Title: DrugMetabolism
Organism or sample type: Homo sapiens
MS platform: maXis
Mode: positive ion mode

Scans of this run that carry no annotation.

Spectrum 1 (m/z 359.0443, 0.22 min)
idx	Mass	Relative
1	359.044	100
2	269.050	20
3	199.989	10
4	301.041	8
5	204.024	4
6	315.060	4
7	132.003	3
8	243.039	2
9	96.922	2
10	189.065	2

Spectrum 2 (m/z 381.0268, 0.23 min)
idx	Mass	Relative
1	203.053	100
2	381.028	39
3	80.946	15
4	198.864	11
5	199.987	10
6	206.891	6
7	196.873	6
8	82.943	5
9	149.991	4

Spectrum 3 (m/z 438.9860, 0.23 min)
idx	Mass	Relative
1	403.009	100
2	381.020	26
3	404.010	11
4	80.947	9
5	396.999	8
6	256.821	8

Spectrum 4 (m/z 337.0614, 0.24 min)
idx	Mass	Relative
1	337.061	100
2	279.058	12
3	204.024	12
4	132.001	6
5	203.075	4
6	233.051	3
7	221.088	2
8	175.046	2
9	146.018	2
10	280.058	2

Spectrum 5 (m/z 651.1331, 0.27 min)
idx	Mass	Relative
1	315.079	100
2	359.043	62
3	651.133	26
4	360.045	9
5	316.082	7
6	269.050	5
7	375.009	4

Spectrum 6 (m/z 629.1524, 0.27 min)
idx	Mass	Relative
1	337.062	100
2	315.080	12
3	338.063	11
4	629.150	7

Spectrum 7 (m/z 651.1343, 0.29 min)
idx	Mass	Relative
1	315.079	100
2	359.043	73
3	651.134	24
4	360.046	11
5	316.083	11
6	337.061	5

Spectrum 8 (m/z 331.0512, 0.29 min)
idx	Mass	Relative
1	331.051	100
2	287.055	16
3	305.064	15
4	243.069	7
5	225.054	7
6	263.050	5
7	179.048	4
8	203.056	4
9	236.991	3
10	142.953	3

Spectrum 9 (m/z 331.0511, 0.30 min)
idx	Mass	Relative
1	331.051	100
2	287.052	37
3	305.066	24
4	225.055	18
5	181.066	7
6	261.070	7
7	243.064	7
8	199.077	6
9	269.051	5
10	271.019	5

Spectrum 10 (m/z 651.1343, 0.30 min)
idx	Mass	Relative
1	315.079	100
2	359.044	73
3	651.136	34
4	316.082	9
5	269.048	6
6	360.043	5
7	337.064	5
8	403.001	4

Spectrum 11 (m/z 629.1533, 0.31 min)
idx	Mass	Relative
1	337.061	100
2	338.064	13
3	315.079	12
4	629.157	9

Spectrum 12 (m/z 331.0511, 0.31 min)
idx	Mass	Relative
1	331.053	100
2	287.056	17
3	306.074	11
4	305.066	8
5	243.060	6
6	207.040	4
7	121.009	3
8	164.927	3
9	245.036	3
10	204.057	3

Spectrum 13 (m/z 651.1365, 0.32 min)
idx	Mass	Relative
1	315.079	100
2	359.044	66
3	651.131	32
4	360.044	15
5	316.081	10
6	337.060	5

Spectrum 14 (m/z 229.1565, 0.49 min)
idx	Mass	Relative
1	229.155	100
2	97.966	13
3	138.918	12
4	102.963	7
5	127.022	6
6	161.008	5
7	209.098	5

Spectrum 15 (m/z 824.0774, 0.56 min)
idx	Mass	Relative
1	644.008	100
2	203.053	66
3	648.517	17
4	727.036	16
5	376.016	12
6	695.878	12
7	572.979	11
8	647.039	11
9	705.047	11
10	532.913	10

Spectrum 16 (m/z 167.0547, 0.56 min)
idx	Mass	Relative
1	120.079	100
2	131.046	10
3	149.060	9
4	121.084	7
5	124.056	7
6	143.996	6
7	142.061	5
8	107.027	4
9	107.048	4
10	84.957	4

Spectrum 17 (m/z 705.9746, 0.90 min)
idx	Mass	Relative
1	644.012	100
2	705.980	20
3	645.018	20
4	646.003	7
5	661.813	5
6	393.036	4
7	648.558	4

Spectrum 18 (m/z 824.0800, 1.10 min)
idx	Mass	Relative
1	644.012	100
2	667.979	13
3	369.382	11
4	646.295	11
5	688.947	11
6	758.708	10
7	526.900	10
8	623.897	10
9	135.003	10
10	592.785	10

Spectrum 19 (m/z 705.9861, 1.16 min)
idx	Mass	Relative
1	644.010	100
2	645.017	25
3	705.983	18
4	378.962	8
5	80.947	7
6	502.859	6
7	622.003	6
8	543.400	5
9	339.031	5
10	644.376	5

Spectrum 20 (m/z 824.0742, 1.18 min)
idx	Mass	Relative
1	644.011	100
2	645.404	15
3	574.901	11
4	618.707	10
5	207.066	9
6	679.006	8
7	579.069	6
8	617.875	5
9	429.890	5
10	631.133	4

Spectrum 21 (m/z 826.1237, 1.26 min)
idx	Mass	Relative
1	622.030	100
2	205.098	48
3	188.070	37
4	623.028	33
5	644.019	14
6	812.096	6
7	457.066	6
8	249.057	6
9	796.876	6
10	614.858	5

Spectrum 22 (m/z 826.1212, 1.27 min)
idx	Mass	Relative
1	622.031	100
2	205.096	24
3	188.072	17
4	623.036	11
5	249.059	7
6	644.016	7
7	207.111	5
8	330.968	5
9	624.013	4

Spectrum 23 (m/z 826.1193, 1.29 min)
idx	Mass	Relative
1	622.029	100
2	205.094	24
3	188.071	16
4	623.035	15
5	206.096	5
6	645.015	4
7	189.071	4

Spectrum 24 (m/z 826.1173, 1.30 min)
idx	Mass	Relative
1	622.029	100
2	623.034	17
3	205.096	14
4	188.071	14
5	206.095	6
6	415.971	4
7	540.008	4
8	732.570	4

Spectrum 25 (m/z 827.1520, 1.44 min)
idx	Mass	Relative
1	622.027	100
2	205.098	19
3	188.072	14
4	623.031	8

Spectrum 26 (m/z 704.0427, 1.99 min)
idx	Mass	Relative
1	644.012	100
2	645.023	14
3	433.183	7
4	540.873	6
5	577.627	6
6	603.387	6
7	685.927	5
8	80.946	5
9	643.924	5
10	514.990	5

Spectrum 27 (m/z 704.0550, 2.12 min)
idx	Mass	Relative
1	644.012	100
2	645.015	30
3	80.945	11
4	643.945	10
5	332.965	5
6	413.199	5
7	643.557	5
8	550.973	4

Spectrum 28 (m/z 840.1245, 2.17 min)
idx	Mass	Relative
1	644.009	100
2	645.017	26
3	644.101	11
4	480.427	10
5	428.949	8
6	616.959	8
7	168.075	7
8	594.897	7
9	419.928	7
10	600.972	7

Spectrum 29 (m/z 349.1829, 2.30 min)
idx	Mass	Relative
1	349.181	100
2	304.017	16
3	120.081	9
4	163.003	9
5	309.177	9
6	328.003	8
7	262.987	7
8	294.979	7
9	165.000	6
10	323.007	6

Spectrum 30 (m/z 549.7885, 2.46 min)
idx	Mass	Relative
1	549.788	100
2	324.148	14
3	460.457	9
4	457.008	8
5	486.923	8
6	485.556	8
7	399.032	8
8	341.183	7
9	212.967	7
10	443.855	7

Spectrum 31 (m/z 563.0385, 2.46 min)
idx	Mass	Relative
1	293.013	100
2	294.014	67
3	295.008	33
4	506.027	13
5	463.993	13
6	434.933	11
7	273.035	9
8	296.122	9
9	484.939	9
10	311.029	9

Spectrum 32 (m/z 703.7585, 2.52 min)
idx	Mass	Relative
1	644.019	100
2	645.020	24
3	204.087	17
4	274.088	17
5	646.008	12
6	214.071	11
7	292.100	11
8	609.340	10
9	635.151	9
10	572.299	8

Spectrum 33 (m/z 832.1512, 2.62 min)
idx	Mass	Relative
1	211.129	100
2	643.996	12
3	828.647	12
4	213.098	11
5	256.020	11
6	423.196	11
7	780.580	10
8	650.393	9
9	135.007	9
10	486.881	8

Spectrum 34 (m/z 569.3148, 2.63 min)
idx	Mass	Relative
1	569.311	100
2	364.946	8
3	494.978	7
4	344.205	7
5	86.095	7
6	391.150	7
7	502.912	7
8	457.923	7
9	500.262	6
10	532.433	6

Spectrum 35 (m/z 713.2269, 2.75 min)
idx	Mass	Relative
1	368.105	100
2	369.106	17
3	190.086	11
4	220.039	9
5	281.951	8
6	351.094	7
7	566.931	7
8	198.136	7
9	653.009	7
10	406.005	6

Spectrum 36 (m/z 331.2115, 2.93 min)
idx	Mass	Relative
1	331.210	100
2	329.122	16
3	329.224	13
4	307.211	10
5	169.116	9
6	127.111	8
7	192.993	7
8	227.098	7
9	203.054	7
10	132.992	7

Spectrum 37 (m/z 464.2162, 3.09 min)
idx	Mass	Relative
1	464.219	100
2	297.127	38
3	288.160	23
4	318.161	13
5	283.109	10
6	428.276	10
7	387.231	9
8	203.064	9
9	289.122	9
10	351.992	9

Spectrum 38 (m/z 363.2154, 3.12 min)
idx	Mass	Relative
1	363.220	100
2	298.153	58
3	214.054	51
4	150.091	44
5	149.069	42
6	309.185	35
7	345.195	28
8	151.095	26
9	169.101	24
10	327.196	22

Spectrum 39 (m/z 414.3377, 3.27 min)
idx	Mass	Relative
1	414.334	100
2	278.943	15
3	299.253	12
4	382.028	12
5	243.052	12
6	392.353	11
7	294.956	11
8	377.159	11
9	80.949	10
10	316.970	8

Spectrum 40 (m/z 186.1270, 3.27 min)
idx	Mass	Relative
1	163.114	100
2	145.101	41
3	181.125	36
4	127.095	35
5	75.023	9
6	146.053	9
7	182.129	7
8	163.091	7
9	99.064	6
10	161.965	6

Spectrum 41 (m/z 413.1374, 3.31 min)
idx	Mass	Relative
1	142.938	100
2	413.133	11
3	149.115	5
4	410.996	5
5	223.090	4
6	365.102	4

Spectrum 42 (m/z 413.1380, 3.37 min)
idx	Mass	Relative
1	142.940	100
2	107.074	13
3	254.195	13
4	411.212	12
5	254.179	12
6	352.908	10
7	160.946	8
8	300.988	8
9	147.124	8
10	142.892	8

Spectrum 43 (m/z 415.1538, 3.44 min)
idx	Mass	Relative
1	142.937	100
2	415.152	17
3	160.947	11
4	144.938	10
5	135.122	9
6	257.212	8
7	248.039	7
8	300.130	7
9	390.076	7
10	393.034	7

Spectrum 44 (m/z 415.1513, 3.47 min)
idx	Mass	Relative
1	142.939	100
2	415.156	35
3	160.947	14
4	299.138	11
5	76.040	10
6	352.923	10
7	296.256	10
8	302.053	9
9	264.936	8
10	324.810	8

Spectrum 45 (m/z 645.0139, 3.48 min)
idx	Mass	Relative
1	299.132	100
2	147.043	85
3	371.130	85
4	535.070	85
5	301.117	81
6	602.983	81
7	286.071	79
8	482.812	74
9	288.916	72
10	159.118	70

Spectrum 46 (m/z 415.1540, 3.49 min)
idx	Mass	Relative
1	142.938	100
2	187.143	10
3	277.139	10
4	381.297	9
5	147.114	8
6	323.006	8
7	355.169	8
8	415.157	8
9	130.048	8
10	258.820	8

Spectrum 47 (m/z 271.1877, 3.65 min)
idx	Mass	Relative
1	271.188	100
2	256.266	21
3	111.085	13
4	113.064	12
5	212.168	9
6	201.045	8
7	175.001	7
8	230.843	7
9	255.155	7
10	165.954	7

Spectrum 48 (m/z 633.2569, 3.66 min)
idx	Mass	Relative
1	633.254	100
2	255.113	35
3	299.137	35
4	315.133	19
5	429.168	15
6	251.088	13
7	242.097	12
8	381.155	11
9	574.233	11
10	83.022	11

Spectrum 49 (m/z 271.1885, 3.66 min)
idx	Mass	Relative
1	271.186	100
2	256.258	16
3	217.201	15
4	242.101	11
5	247.955	11
6	194.860	10
7	255.162	10
8	134.994	9
9	83.019	8
10	225.094	7

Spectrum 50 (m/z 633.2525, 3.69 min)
idx	Mass	Relative
1	633.257	100
2	299.134	13
3	429.172	11
4	483.263	11
5	630.214	11
6	250.156	10
7	255.116	10
8	473.298	10
9	361.134	10
10	190.086	10

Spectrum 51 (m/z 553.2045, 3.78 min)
idx	Mass	Relative
1	553.202	100
2	377.166	73
3	378.174	49
4	331.166	35
5	494.274	24
6	393.168	12
7	469.173	12
8	475.046	11
9	137.134	10
10	284.859	10

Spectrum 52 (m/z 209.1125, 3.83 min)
idx	Mass	Relative
1	153.054	100
2	135.046	51
3	176.078	41
4	136.045	37
5	162.010	30
6	139.040	25
7	171.032	23
8	85.063	22
9	193.122	17

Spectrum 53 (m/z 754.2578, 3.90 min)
idx	Mass	Relative
1	584.267	100
2	299.140	90
3	585.267	39
4	450.118	27
5	736.254	20
6	286.137	18
7	451.120	13
8	300.140	13
9	468.131	13
10	438.122	12

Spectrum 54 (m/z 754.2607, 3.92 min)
idx	Mass	Relative
1	584.267	100
2	299.138	64
3	585.268	40
4	450.115	22
5	300.145	16
6	468.120	15
7	736.236	15
8	438.116	14
9	286.130	13
10	451.119	10

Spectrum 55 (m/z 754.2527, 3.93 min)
idx	Mass	Relative
1	299.139	100
2	584.262	100
3	585.268	51
4	450.113	31
5	468.130	28
6	736.252	26
7	737.256	15
8	586.276	15
9	300.151	13
10	286.133	10

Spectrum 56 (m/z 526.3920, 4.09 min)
idx	Mass	Relative
1	526.390	100
2	291.219	12
3	358.798	10
4	205.952	9
5	339.186	9
6	258.816	8
7	509.225	8
8	403.015	8
9	433.242	8
10	238.927	7

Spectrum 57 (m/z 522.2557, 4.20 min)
idx	Mass	Relative
1	385.275	100
2	481.230	83
3	522.257	72
4	461.202	38
5	508.280	29
6	189.131	15
7	463.217	15
8	462.207	14
9	98.986	14
10	413.067	13

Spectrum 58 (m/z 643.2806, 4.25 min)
idx	Mass	Relative
1	643.282	100
2	283.013	90
3	432.283	62
4	80.933	56
5	261.039	39
6	531.243	39
7	474.727	38
8	461.212	37
9	143.972	36
10	366.970	36

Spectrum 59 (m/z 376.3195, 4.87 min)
idx	Mass	Relative
1	376.318	100
2	149.141	19
3	280.219	12
4	361.302	11
5	305.684	10
6	334.270	9
7	195.029	8
8	343.221	6
9	357.319	5

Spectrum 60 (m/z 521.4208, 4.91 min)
idx	Mass	Relative
1	521.424	100
2	504.408	14
3	503.391	12
4	503.415	12
5	519.400	11
6	95.084	11
7	190.166	11
8	207.167	10
9	189.159	10
10	347.289	8

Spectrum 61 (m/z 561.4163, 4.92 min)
idx	Mass	Relative
1	561.415	100
2	559.398	15
3	544.355	14
4	263.129	13
5	164.923	12
6	196.933	12
7	543.189	11
8	99.079	10
9	193.975	10
10	558.406	9

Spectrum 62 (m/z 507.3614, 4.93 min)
idx	Mass	Relative
1	507.364	100
2	227.125	32
3	505.355	31
4	455.347	20
5	123.832	15
6	437.222	13
7	363.243	12
8	438.733	11
9	347.228	10
10	125.058	10

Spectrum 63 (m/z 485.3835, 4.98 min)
idx	Mass	Relative
1	171.138	100
2	277.219	76
3	413.342	73
4	423.347	68
5	467.367	67
6	482.337	64
7	263.245	62
8	403.357	56
9	347.315	55
10	172.141	53

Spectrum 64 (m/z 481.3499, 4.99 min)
idx	Mass	Relative
1	481.351	100
2	479.346	26
3	423.343	21
4	465.356	18
5	339.257	18
6	461.380	9
7	401.342	9
8	277.220	8
9	169.003	7
10	169.061	7

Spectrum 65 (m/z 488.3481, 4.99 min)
idx	Mass	Relative
1	467.377	100
2	449.355	62
3	435.365	60
4	469.184	55
5	355.205	50
6	481.297	50
7	468.397	49
8	343.223	45
9	383.275	44
10	132.966	42

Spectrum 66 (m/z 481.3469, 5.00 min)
idx	Mass	Relative
1	481.351	100
2	339.247	20
3	479.377	19
4	479.334	17
5	277.212	16
6	111.084	12
7	430.351	10
8	121.104	10
9	260.142	9
10	465.373	9

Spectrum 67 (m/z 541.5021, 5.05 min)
idx	Mass	Relative
1	541.502	100
2	523.487	22
3	185.882	12
4	520.180	10
5	372.309	10
6	392.158	9
7	394.305	8
8	463.220	8
9	271.201	8
10	358.280	8

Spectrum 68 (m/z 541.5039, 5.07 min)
idx	Mass	Relative
1	541.503	100
2	281.240	14
3	539.344	14
4	184.888	8
5	313.764	7
6	95.013	7
7	386.062	7
8	149.098	7
9	251.053	7
10	314.290	7

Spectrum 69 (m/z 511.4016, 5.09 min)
idx	Mass	Relative
1	509.381	100
2	379.282	13
3	508.365	12
4	493.390	11
5	181.120	9
6	195.098	8
7	350.321	8
8	215.177	7
9	359.292	7
10	279.229	7

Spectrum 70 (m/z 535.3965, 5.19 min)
idx	Mass	Relative
1	535.401	100
2	533.383	43
3	339.256	43
4	391.357	23
5	501.402	20
6	129.052	19
7	465.386	12
8	361.257	11
9	345.868	11
10	521.410	11

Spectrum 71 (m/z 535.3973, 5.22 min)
idx	Mass	Relative
1	533.386	100
2	535.397	71
3	339.249	70
4	519.404	44
5	533.337	19
6	347.290	18
7	101.062	18
8	125.102	17
9	349.306	17
10	220.140	15

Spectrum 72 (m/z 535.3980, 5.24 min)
idx	Mass	Relative
1	535.400	100
2	339.251	74
3	533.382	62
4	340.252	22
5	221.109	19
6	519.376	14
7	373.272	11
8	533.313	11
9	391.283	11
10	465.376	10

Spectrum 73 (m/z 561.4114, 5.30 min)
idx	Mass	Relative
1	561.418	100
2	559.398	36
3	207.175	17
4	558.391	12
5	281.252	10
6	179.182	8
7	337.233	8
8	245.221	7
9	307.265	7
10	245.146	7

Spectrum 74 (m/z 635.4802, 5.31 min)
idx	Mass	Relative
1	635.486	100
2	633.469	43
3	339.250	12
4	632.466	11
5	596.346	9
6	339.169	7
7	166.030	7
8	577.355	7
9	588.338	6
10	592.189	6

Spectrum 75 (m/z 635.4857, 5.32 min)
idx	Mass	Relative
1	635.482	100
2	633.463	50
3	632.462	26
4	578.472	8
5	339.246	7
6	595.351	7
7	345.984	6
8	148.087	6
9	262.224	6
10	348.178	6

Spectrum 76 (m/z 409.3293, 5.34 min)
idx	Mass	Relative
1	409.331	100
2	113.096	13
3	351.175	11
4	394.359	10
5	264.134	10
6	369.184	10
7	407.327	10
8	83.022	10
9	233.149	10
10	375.319	10

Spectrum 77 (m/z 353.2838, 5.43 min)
idx	Mass	Relative
1	331.302	100
2	131.089	74
3	147.081	45
4	313.297	43
5	161.100	35
6	333.289	33
7	75.029	32
8	212.090	26
9	191.016	24
10	291.151	23

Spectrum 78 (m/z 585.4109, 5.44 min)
idx	Mass	Relative
1	361.232	100
2	585.410	66
3	362.236	13
4	583.394	11
5	565.390	5
6	583.250	5

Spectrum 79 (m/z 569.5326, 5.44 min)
idx	Mass	Relative
1	569.532	100
2	531.438	12
3	566.577	9
4	567.409	8
5	566.441	8
6	549.468	7
7	341.257	7
8	551.513	4
9	371.295	4
10	375.368	4

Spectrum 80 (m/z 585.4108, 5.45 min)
idx	Mass	Relative
1	361.231	100
2	585.410	58
3	362.236	27
4	299.133	7
5	583.247	7
6	337.241	6
7	271.235	5
8	479.355	5
9	283.108	5
10	583.387	4

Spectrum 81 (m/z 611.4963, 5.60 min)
idx	Mass	Relative
1	295.227	100
2	609.341	83
3	277.214	39
4	296.229	32
5	597.460	26
6	297.237	22
7	281.255	20
8	299.257	20
9	337.239	19
10	609.417	18

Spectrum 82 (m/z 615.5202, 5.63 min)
idx	Mass	Relative
1	299.261	100
2	281.246	89
3	613.441	73
4	295.226	54
5	337.238	39
6	263.236	38
7	335.220	33
8	300.260	28
9	279.234	20
10	181.149	17

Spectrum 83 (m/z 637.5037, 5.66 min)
idx	Mass	Relative
1	637.500	100
2	635.482	28
3	634.472	21
4	621.440	6
5	187.001	5
6	635.428	5
7	518.327	4
8	467.400	4
9	355.220	4
10	361.243	4

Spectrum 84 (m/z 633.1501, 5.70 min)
idx	Mass	Relative
1	633.155	100
2	631.458	21
3	357.066	13
4	355.066	12
5	356.070	10
6	337.164	9
7	465.394	8
8	463.329	6
9	630.237	6
10	373.101	6

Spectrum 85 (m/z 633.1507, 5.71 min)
idx	Mass	Relative
1	633.151	100
2	373.093	13
3	337.170	11
4	631.478	8
5	630.241	6
6	447.117	6
7	331.105	5
8	361.024	5
9	357.049	4
10	339.162	4

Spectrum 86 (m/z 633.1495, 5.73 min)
idx	Mass	Relative
1	633.153	100
2	331.105	81
3	631.455	50
4	631.498	37
5	344.106	34
6	630.229	33
7	629.444	29
8	353.227	27
9	631.409	26
10	329.238	24

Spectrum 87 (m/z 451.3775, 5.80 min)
idx	Mass	Relative
1	451.377	100
2	449.368	16
3	310.339	8
4	387.251	7
5	97.100	7
6	417.370	7
7	237.128	6
8	266.227	6
9	273.261	5
10	201.077	5

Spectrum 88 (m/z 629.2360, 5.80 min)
idx	Mass	Relative
1	331.105	100
2	629.239	68
3	332.105	42
4	343.104	15
5	587.506	12
6	281.246	11
7	393.196	10
8	284.111	8
9	351.173	7
10	337.317	7

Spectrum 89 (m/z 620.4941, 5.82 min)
idx	Mass	Relative
1	617.476	100
2	618.478	55
3	620.494	38
4	339.250	29
5	337.234	11
6	340.251	7
7	540.007	7

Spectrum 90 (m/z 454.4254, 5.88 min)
idx	Mass	Relative
1	436.419	100
2	166.123	39
3	413.269	24
4	437.417	23
5	417.377	19
6	436.382	17
7	209.160	12
8	318.736	12
9	270.730	12
10	399.344	12

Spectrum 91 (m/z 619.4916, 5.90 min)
idx	Mass	Relative
1	619.491	100
2	339.250	26
3	617.476	14
4	340.254	5
5	337.235	3
6	540.003	2
7	477.985	1

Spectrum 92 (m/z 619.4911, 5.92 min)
idx	Mass	Relative
1	619.491	100
2	339.250	28
3	617.474	10
4	340.254	5
5	337.232	2
6	540.006	1

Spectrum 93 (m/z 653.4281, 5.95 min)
idx	Mass	Relative
1	391.199	100
2	393.196	36
3	653.430	29
4	373.188	23
5	392.203	22
6	389.185	17
7	371.171	14
8	375.180	7
9	374.192	7
10	390.185	7

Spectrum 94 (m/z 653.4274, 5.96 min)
idx	Mass	Relative
1	391.198	100
2	653.429	45
3	393.193	38
4	373.187	29
5	392.198	25
6	389.186	16
7	299.258	12
8	375.182	11
9	395.195	11
10	230.045	9

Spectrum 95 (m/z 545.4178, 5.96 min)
idx	Mass	Relative
1	545.419	100
2	265.176	17
3	281.298	5
4	263.159	4
5	243.176	4
6	255.208	4
7	485.444	4
8	462.000	3
9	432.880	3
10	543.406	3

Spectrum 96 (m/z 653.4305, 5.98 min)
idx	Mass	Relative
1	391.200	100
2	373.187	56
3	653.423	35
4	393.196	34
5	374.191	18
6	392.205	16
7	371.174	11
8	229.074	7
9	389.183	7
10	395.201	7

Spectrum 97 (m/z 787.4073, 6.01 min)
idx	Mass	Relative
1	619.491	100
2	620.496	41
3	339.249	24
4	621.504	23
5	617.470	7
6	620.446	6
7	284.810	6
8	603.444	4

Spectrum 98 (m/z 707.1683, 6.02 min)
idx	Mass	Relative
1	707.172	100
2	357.070	11
3	371.102	7
4	223.064	7
5	358.071	7
6	299.078	6
7	373.102	5
8	447.129	5
9	641.470	4
10	705.428	4

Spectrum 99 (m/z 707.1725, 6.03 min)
idx	Mass	Relative
1	707.169	100
2	357.070	9
3	447.119	9
4	372.098	7
5	355.071	6
6	373.100	5
7	375.096	4
8	371.110	3
9	356.064	3
10	641.479	3

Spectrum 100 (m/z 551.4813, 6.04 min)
idx	Mass	Relative
1	297.290	100
2	173.115	83
3	515.440	83
4	549.362	83
5	302.013	80
6	404.366	78
7	282.281	75
8	516.437	74
9	549.447	69
10	165.924	68
